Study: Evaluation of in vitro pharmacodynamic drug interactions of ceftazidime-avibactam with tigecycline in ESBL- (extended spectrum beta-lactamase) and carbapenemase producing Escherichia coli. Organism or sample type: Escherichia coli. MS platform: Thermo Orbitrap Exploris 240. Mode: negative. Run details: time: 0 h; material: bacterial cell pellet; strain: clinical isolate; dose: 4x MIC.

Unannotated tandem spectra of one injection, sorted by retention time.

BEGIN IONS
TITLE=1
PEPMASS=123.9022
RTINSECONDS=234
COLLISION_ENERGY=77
123.9025 100
41.0146 31
82.0412 17
51.9333 13
END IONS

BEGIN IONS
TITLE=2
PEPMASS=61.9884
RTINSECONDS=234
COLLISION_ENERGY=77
61.9885 100
45.9935 7
END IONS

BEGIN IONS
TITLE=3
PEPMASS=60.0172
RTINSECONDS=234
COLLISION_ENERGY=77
60.0173 100
59.9855 1
END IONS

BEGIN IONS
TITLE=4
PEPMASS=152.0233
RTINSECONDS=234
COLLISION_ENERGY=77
109.0243 100
41.9986 90
108.0203 47
43.0020 21
67.0021 15
109.0161 14
65.9985 11
42.9958 10
101.9486 10
END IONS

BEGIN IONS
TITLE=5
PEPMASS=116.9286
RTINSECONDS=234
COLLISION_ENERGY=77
116.9287 100
99.9257 35
59.0141 24
END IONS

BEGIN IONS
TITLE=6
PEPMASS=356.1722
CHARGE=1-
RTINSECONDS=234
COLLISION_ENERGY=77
64.5178 100
77.4259 94
287.8051 93
227.1519 83
210.6897 81
89.3648 80
53.6899 78
134.5336 77
END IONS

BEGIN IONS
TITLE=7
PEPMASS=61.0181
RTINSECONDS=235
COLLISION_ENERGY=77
61.0182 100
END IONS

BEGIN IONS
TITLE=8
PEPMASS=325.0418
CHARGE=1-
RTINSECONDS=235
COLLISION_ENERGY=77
151.0264 100
108.0206 6
END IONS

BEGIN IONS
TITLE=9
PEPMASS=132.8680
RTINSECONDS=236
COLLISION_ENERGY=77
132.8681 100
65.0150 4
44.7760 3
64.7177 3
64.6423 3
73.0421 3
55.3607 3
END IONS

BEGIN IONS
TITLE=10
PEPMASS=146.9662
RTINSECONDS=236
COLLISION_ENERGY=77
61.9884 100
71.0504 20
67.9270 5
END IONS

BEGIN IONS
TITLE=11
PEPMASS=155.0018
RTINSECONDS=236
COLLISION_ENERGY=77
46.1832 100
78.7192 95
80.0854 95
81.2399 95
130.8035 95
110.3171 92
104.5816 92
48.9774 88
END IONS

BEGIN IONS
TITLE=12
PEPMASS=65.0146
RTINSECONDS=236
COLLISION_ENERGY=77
65.0147 100
64.0067 3
END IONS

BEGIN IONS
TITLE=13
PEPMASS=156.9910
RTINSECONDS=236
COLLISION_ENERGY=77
59.0139 100
40.9070 14
56.9258 13
END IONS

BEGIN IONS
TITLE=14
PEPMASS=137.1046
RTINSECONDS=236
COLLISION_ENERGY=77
137.1046 100
46.9002 14
99.9264 12
END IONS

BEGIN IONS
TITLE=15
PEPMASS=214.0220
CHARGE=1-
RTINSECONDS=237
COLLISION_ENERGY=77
118.8335 100
127.6943 86
106.9208 84
END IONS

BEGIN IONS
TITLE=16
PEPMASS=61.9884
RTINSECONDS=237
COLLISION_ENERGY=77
61.9885 100
45.9935 6
END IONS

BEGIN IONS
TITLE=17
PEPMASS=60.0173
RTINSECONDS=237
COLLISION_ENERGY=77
60.0173 100
END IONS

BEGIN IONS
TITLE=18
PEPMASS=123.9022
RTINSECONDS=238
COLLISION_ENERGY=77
123.9023 100
41.0146 35
87.9244 13
97.0892 12
END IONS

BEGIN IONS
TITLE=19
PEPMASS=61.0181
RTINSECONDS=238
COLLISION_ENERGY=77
61.0182 100
END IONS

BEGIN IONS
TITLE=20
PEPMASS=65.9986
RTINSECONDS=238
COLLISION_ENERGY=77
65.9987 100
40.1705 37
48.0971 35
52.5781 34
END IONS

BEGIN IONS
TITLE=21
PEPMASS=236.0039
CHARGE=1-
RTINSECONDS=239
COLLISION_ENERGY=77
151.0265 100
108.0207 11
192.1169 9
61.9884 8
END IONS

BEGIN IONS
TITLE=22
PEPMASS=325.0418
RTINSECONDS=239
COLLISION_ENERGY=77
151.0267 100
183.0121 13
79.9576 12
118.9652 7
END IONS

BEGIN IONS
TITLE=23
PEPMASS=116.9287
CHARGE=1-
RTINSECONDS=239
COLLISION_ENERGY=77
116.9287 100
99.9259 36
59.0138 26
84.0599 5
END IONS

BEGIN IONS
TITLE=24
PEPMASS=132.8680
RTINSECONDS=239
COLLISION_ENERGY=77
132.8681 100
65.0147 6
45.8615 3
92.9408 3
80.3912 3
79.3329 2
END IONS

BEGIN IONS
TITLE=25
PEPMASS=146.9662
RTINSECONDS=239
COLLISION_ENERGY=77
61.9885 100
71.0505 13
END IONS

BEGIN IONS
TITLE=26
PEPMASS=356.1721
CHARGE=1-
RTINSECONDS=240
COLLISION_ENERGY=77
178.9639 100
308.1613 87
166.0017 85
104.0880 84
END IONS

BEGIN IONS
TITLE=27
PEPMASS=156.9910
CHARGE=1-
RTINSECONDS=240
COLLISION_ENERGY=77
59.0140 100
130.0405 16
65.0145 14
END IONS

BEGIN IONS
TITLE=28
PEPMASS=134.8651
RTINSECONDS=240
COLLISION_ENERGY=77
134.8657 100
99.9260 5
86.1579 4
119.7636 4
END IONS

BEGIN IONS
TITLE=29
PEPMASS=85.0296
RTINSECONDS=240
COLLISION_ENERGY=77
85.0294 100
58.6737 43
END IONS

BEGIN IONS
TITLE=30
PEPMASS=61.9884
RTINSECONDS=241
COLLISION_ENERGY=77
61.9885 100
45.9935 6
END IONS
